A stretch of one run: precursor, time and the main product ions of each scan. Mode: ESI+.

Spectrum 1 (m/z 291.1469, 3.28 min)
123.1175 70
154.9859 87
159.0660 83
165.0352 68
174.0751 121
177.0880 86
181.0450 83
183.0809 99
189.0442 247
196.0874 131
205.0411 84
215.0607 65
218.0990 289
219.0599 90
224.9008 77
233.0724 190
234.0709 75
237.0661 93
240.1116 191
240.8249 89
251.0755 66
260.9063 122
262.1288 157
271.1306 79
277.0940 404
284.1305 99
289.1249 117
291.1452 999

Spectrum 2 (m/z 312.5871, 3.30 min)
127.1449 116
138.0352 149
147.0356 136
149.0395 133
160.0419 135
165.0093 139
181.0490 999
182.0595 360
193.0630 111
196.0864 133
202.9960 128
233.0870 98
235.1691 121
241.9456 199
249.0330 100
256.8859 95
261.1232 98
271.1319 194
276.9059 95
282.1137 142
283.1681 126
292.6821 114
293.0722 236
294.9238 135
295.1992 95
301.0723 340
302.0862 116
310.8258 154

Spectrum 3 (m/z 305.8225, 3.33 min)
89.0649 26
133.0842 30
147.0786 23
175.0817 29
177.0822 23
183.0799 27
187.0297 23
189.0426 133
196.0871 77
201.1185 24
205.0934 81
207.0552 64
218.0958 43
225.0665 24
233.0693 139
240.1111 30
245.9140 25
249.1126 42
251.0822 56
259.0937 42
262.1256 37
271.1360 55
277.1010 114
284.1407 35
295.1141 41
303.1078 26
305.8223 999

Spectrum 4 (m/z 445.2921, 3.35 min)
89.0845 994
122.1028 254
133.1217 999
144.1156 290
175.1407 356
177.1589 835
188.1530 346
189.0866 273
210.1726 452
239.2091 293
244.2184 273
251.1423 348
253.2632 242
257.2128 261
272.9651 256
295.7733 336
321.2112 317
327.2843 310
375.3029 276
395.3318 602
403.2995 251
425.3354 677
428.3832 368
428.8858 298
435.2429 278
437.9089 242
439.3756 769
439.8705 421

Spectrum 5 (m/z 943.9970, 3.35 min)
203.1659 153
298.2018 195
331.2023 210
384.1710 179
425.2293 202
461.0718 423
461.7354 450
469.3827 275
498.9933 355
512.2657 244
563.4584 244
586.4279 389
589.3338 206
595.4775 290
611.4791 317
702.7997 225
719.3058 149
778.0016 179
790.2305 217
803.6245 309
824.1629 439
833.8257 294
877.6835 225
878.1971 263
939.7381 656
940.7518 999
941.3608 412
941.7195 290

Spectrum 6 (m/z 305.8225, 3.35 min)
89.0814 809
133.1131 124
228.9874 999
247.1340 933
268.8010 276
268.9095 333

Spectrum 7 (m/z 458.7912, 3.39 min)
87.0429 41
89.0600 481
133.0588 37
133.0873 999
134.0881 67
146.0966 40
166.0925 110
175.0967 58
177.1130 657
188.1070 66
210.1133 143
218.1018 39
221.1385 156
232.1333 71
239.1511 39
265.1667 61
283.1776 123
305.1585 40
309.1900 103
327.2028 109
371.2263 61
375.2054 40
419.2232 38
428.2547 47
428.7590 47
450.2728 72
450.7814 57
451.9051 40

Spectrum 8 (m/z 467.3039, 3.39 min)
89.0602 413
133.0859 999
144.0783 241
177.1157 486
195.1009 180
196.0854 197
207.0525 178
210.1122 228
211.0251 174
221.1407 577
223.1592 180
232.1457 176
233.0717 267
239.1517 263
241.1048 171
249.1124 174
254.1393 499
262.1203 211
275.0222 176
285.0703 218
339.3936 173
391.1689 361
410.8516 255
439.2541 230
450.2722 302
458.7941 314
459.2930 335
461.2659 540

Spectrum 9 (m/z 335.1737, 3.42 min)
89.0593 38
133.0863 41
148.0593 24
152.0574 42
161.0627 22
174.0726 63
189.0424 97
196.0841 78
207.0574 102
218.0991 110
227.1099 39
233.0702 168
240.1129 60
249.1148 34
251.0809 112
253.0928 26
262.1303 45
277.0958 143
278.0993 31
284.1464 31
293.1487 37
295.1089 25
303.1139 33
315.1536 24
321.1196 74
328.1644 30
333.0642 213
335.1694 999

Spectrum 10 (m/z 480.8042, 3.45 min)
89.0634 430
107.0711 345
133.0873 999
144.0709 339
175.0968 365
177.1128 766
178.1266 296
188.1023 361
199.0900 256
219.1089 191
239.1494 266
247.1127 348
261.8903 240
265.1761 365
270.2505 240
276.1602 289
283.1815 411
303.9041 200
331.1353 266
331.1734 184
386.8935 227
387.0184 276
408.8066 279
411.1014 260
411.3044 174
415.1499 168
422.1872 279
428.8418 237

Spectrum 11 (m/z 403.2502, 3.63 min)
87.0472 82
89.0606 629
107.0732 47
133.0860 999
134.0897 58
135.0928 39
151.1008 37
155.1056 45
177.1110 331
179.1171 35
186.1164 41
189.0564 46
199.1252 82
207.1036 42
219.1238 90
221.1402 187
223.0742 60
223.9284 37
248.0901 45
265.1696 37
283.1740 110
299.1684 42
327.2040 56
328.2043 54
338.1163 36
371.2415 33
383.1447 111
401.1552 45

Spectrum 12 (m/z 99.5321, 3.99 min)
79.0165 310
87.0065 277
88.0234 999
97.0309 352

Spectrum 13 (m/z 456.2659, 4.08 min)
87.0265 267
89.0615 469
103.0746 999
117.0919 439
130.0437 337
133.0871 646
161.0626 256
166.0894 641
173.0963 312
175.0859 250
177.1136 689
184.0797 318
240.1168 264
251.0817 474
265.1659 369
277.0979 267
311.2031 280
321.1329 283
321.6539 275
323.8430 269
323.9323 318
363.1746 275
393.2103 256
410.8375 285
437.2318 563
447.2421 385
453.8211 326
454.2495 275

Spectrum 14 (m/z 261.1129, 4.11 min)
173.9332 49
176.0788 23
206.1290 34
243.9212 47
248.9407 47
249.1276 19
253.1024 35
255.9821 31
261.1146 999

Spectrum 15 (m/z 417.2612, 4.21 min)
89.0584 999
103.0759 599
118.0823 502
133.0862 729
141.0957 297
147.1037 344
178.1153 335
201.0993 335
207.0588 571
235.9202 376
239.0898 288
247.0981 376
262.0410 316
273.1414 246
285.8282 613
304.1097 367
329.8827 367
336.2628 348
338.4176 432
358.9774 297
368.3693 358
368.8995 335
369.1961 246
370.1873 390
378.8752 325
385.2457 269
399.8813 372
414.8846 269

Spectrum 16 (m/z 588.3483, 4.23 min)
89.0585 500
103.0769 211
117.0920 252
133.0870 999
147.1017 463
161.1151 508
173.1666 248
175.0983 340
177.1152 325
195.1189 226
222.1467 364
224.1341 224
227.1639 200
295.1096 245
303.1175 196
371.2458 202
384.2180 211
390.8975 209
475.7577 278
476.2554 209
513.2179 265
521.3544 209
547.1364 312
560.6144 254
575.1113 258
585.8172 256
585.8834 504
586.3603 392

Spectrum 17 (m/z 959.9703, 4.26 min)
167.0685 546
209.1636 493
219.9928 566
263.0908 440
325.1337 673
339.1170 560
341.1530 466
404.0254 626
419.1743 546
425.0871 446
430.0870 493
475.1081 466
567.1556 473
621.3251 679
641.2865 733
648.2097 659
666.1723 506
673.1490 493
716.2545 633
736.3046 999
798.7134 593
816.6068 546
833.4202 453
889.3122 446
896.2551 446
930.4209 813
932.8115 473
957.4392 806

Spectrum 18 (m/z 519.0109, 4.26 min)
80.0531 219
89.0881 183
124.0783 244
131.0670 216
133.0846 516
146.0660 225
173.0623 239
177.1146 448
178.0642 196
189.0453 314
221.1388 264
283.1754 285
359.8712 229
401.1714 246
402.7810 206
402.8514 187
405.2128 173
429.0075 183
433.9451 273
453.9671 194
486.2959 202
489.1340 235
498.4913 947
498.9908 458
507.5016 999
507.9969 277
516.2607 316
516.5108 275

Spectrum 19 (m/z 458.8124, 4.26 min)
89.0609 357
103.0752 582
117.0912 975
133.0862 349
134.0887 321
147.0993 999
161.1272 385
165.0924 341
174.0781 421
175.0992 365
177.1091 353
177.1319 385
191.1319 345
223.0280 473
224.1305 485
239.1399 425
284.1769 313
329.1806 445
329.2092 409
338.3200 465
369.8698 325
385.2456 638
415.2442 309
430.8247 566
431.3319 421
434.2346 369
435.8974 449
443.2917 389

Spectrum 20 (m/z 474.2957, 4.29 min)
89.0606 999
103.0765 892
117.0931 613
144.0765 266
147.1053 473
161.1212 452
175.1326 258
177.1104 363
177.1406 304
205.0841 225
222.1432 337
228.0605 230
235.1510 197
240.1072 197
265.1639 215
271.1725 212
283.1705 240
294.8242 243
295.0900 233
299.0205 186
310.9143 220
320.1049 279
356.1225 212
357.8690 256
435.7888 204
439.8622 220
472.1819 373
472.2252 427

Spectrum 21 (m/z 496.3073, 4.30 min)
89.0592 235
103.0747 999
117.0934 381
131.0728 320
133.0884 528
147.1011 646
158.0958 136
161.1196 300
175.0943 311
177.1079 304
184.1185 148
188.1003 135
189.0368 129
196.0833 138
210.1398 129
239.0726 152
239.1467 136
261.0616 156
277.0950 144
278.1492 143
327.2173 191
328.1738 174
379.1822 132
467.2647 142
470.2763 189
473.2741 143
477.2709 132
494.2773 244

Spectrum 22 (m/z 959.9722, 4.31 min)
157.1087 293
167.0676 621
181.0600 220
189.0920 243
207.0637 463
209.0835 277
273.1185 260
299.9857 257
323.2086 226
412.2888 240
413.8782 279
429.1488 223
469.1718 296
479.1234 333
494.0930 223
568.6751 288
637.5005 313
640.8173 245
694.4271 257
712.8641 226
759.0610 234
791.3953 223
838.4505 248
848.8542 260
908.2615 372
913.3809 274
957.4418 288
959.9757 999

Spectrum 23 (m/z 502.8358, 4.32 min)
81.0704 265
89.0550 295
103.0740 999
117.0924 404
124.0796 240
131.1073 330
133.0867 939
142.0878 288
147.1024 392
151.0866 263
159.1055 278
161.1183 434
177.1083 233
188.0979 298
239.1372 211
246.1390 389
261.1538 260
263.1123 283
325.8642 260
341.2411 245
355.2530 233
370.8652 245
371.2253 213
399.2472 216
451.4951 302
463.2461 223
469.1685 292
483.5060 285

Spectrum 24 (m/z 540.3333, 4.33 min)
89.0575 162
103.0761 999
117.0908 210
127.0765 88
133.0871 418
147.1037 602
175.0885 84
177.1116 275
180.1038 67
191.1250 90
202.1156 105
210.1133 74
249.1656 76
249.1879 69
253.1665 68
265.1658 100
277.0952 68
297.1957 102
311.2044 66
377.2096 70
386.2439 82
416.7453 66
463.2428 65
507.5004 176
508.0098 100
509.9954 73
519.0096 81
537.3105 98

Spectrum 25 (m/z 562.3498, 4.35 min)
89.0600 117
89.0733 53
101.0617 44
103.0762 999
104.0812 78
117.0918 111
133.0845 93
147.1025 578
148.1085 74
161.1195 104
177.1125 137
191.1260 84
196.1127 40
221.1421 60
223.1562 71
253.1499 63
253.1719 71
259.1810 45
266.1855 45
349.1951 46
353.2114 41
377.2151 58
388.7282 42
433.2523 45
487.1270 42
539.0204 46
545.0201 43
560.3063 57

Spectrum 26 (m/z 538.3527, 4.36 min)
101.0601 300
103.0754 953
117.0886 625
129.0706 254
133.0864 632
133.1046 291
137.1339 168
147.1040 999
159.0882 160
177.1130 829
221.1355 240
232.1079 230
239.1474 205
283.1757 221
309.1222 164
324.2119 162
329.2664 168
368.8662 175
385.2550 206
438.2477 162
504.3059 170
526.9832 358
529.8341 236
535.2856 188
536.3171 190
536.3551 243
536.8053 280
536.8334 288

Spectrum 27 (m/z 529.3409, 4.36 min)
89.0863 473
101.0626 489
103.0737 915
132.0725 521
133.1029 500
161.1143 484
173.0732 400
177.1099 763
183.0784 752
189.0384 437
221.9899 457
266.1648 536
277.0935 468
326.9789 426
333.8555 673
334.9946 621
406.8199 416
468.8459 547
472.1512 500
475.2687 547
488.7968 521
488.8277 410
507.5033 826
510.8273 599
513.7155 489
525.2786 468
526.3293 999
526.8624 410

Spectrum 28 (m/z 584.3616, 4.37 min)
89.0609 184
103.0758 999
117.0917 295
124.0803 86
129.0900 87
133.0855 433
147.1016 616
148.1122 75
161.1167 156
175.1344 88
180.1006 74
191.1291 109
203.1189 73
217.1220 74
224.1383 83
238.1744 74
259.1745 73
261.1476 108
267.1785 115
279.1735 85
283.1715 95
311.2075 114
373.1016 75
419.8305 86
481.2647 74
537.3099 76
567.3278 73
582.3154 171

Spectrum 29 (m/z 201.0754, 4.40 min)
141.9619 54
155.9735 70
163.9652 123
201.0731 999

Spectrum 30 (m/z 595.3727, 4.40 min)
89.0610 670
103.0768 999
117.0895 664
133.0859 705
135.0959 203
135.9755 163
147.0986 538
163.0324 188
166.0891 167
177.1148 339
191.0707 153
221.0568 165
270.1994 270
279.1044 149
288.1646 235
355.3194 188
364.0802 147
429.2630 153
456.8240 180
461.7998 167
469.8493 155
482.2424 232
510.9403 157
520.2597 180
570.1846 191
592.8500 417
593.3457 203
593.8453 184

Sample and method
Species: Homo sapiens
Instrument: maXis
Method: C18 reverse phase, ESI positive, maXis
Material: facial skin swab
Extract: ethanol-water 1:1
Clinical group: healthy
Title: Shiseido skin samples
Accession: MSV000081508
